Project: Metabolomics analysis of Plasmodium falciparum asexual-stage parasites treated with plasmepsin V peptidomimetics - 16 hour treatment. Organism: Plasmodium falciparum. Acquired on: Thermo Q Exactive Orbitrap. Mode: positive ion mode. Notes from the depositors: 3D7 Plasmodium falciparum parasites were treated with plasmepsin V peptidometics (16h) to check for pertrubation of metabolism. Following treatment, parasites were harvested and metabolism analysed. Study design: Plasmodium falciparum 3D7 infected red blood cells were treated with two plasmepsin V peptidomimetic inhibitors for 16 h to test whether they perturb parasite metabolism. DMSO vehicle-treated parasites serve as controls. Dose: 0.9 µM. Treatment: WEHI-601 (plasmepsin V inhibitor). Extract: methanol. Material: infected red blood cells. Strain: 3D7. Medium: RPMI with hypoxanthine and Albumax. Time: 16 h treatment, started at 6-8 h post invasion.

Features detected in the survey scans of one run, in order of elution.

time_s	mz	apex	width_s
666	915.792	5.7e4	6
666	957.781	4.1e4	8
666	801.311	4.1e4	8
666	348.772	3.6e4	8
666	169.086	3.2e4	9
668	717.830	4.6e4	17
668	221.092	4.4e4	14
669	340.180	4.9e4	7
669	194.022	4.7e4	12
669	676.370	4.5e4	5
670	172.040	2.2e5	15
670	174.112	6.6e4	13
670	340.203	5.3e4	17
670	634.381	4.0e4	11
671	104.053	2.4e5	13
671	138.055	1.3e5	15
671	791.362	4.0e4	10
671	665.384	3.8e4	10
671	426.398	3.3e4	7
672	162.112	2.0e5	17
672	393.863	6.3e4	11
672	234.014	5.5e4	11
672	299.986	5.4e4	7
672	405.950	5.0e4	8
672	194.048	3.2e4	21
673	189.131	1.7e5	16
673	212.061	8.0e4	6
673	340.190	5.8e4	6
673	150.071	5.5e4	11
673	150.038	4.9e4	5
673	765.226	4.3e4	13
674	88.076	6.0e4	25
675	205.088	3.3e4	11
676	284.222	6.0e4	21
676	249.061	5.6e4	10
676	685.828	5.5e4	10
676	212.013	4.0e4	7
677	612.835	4.3e4	9
678	234.096	2.9e5	16
678	227.079	2.3e5	16
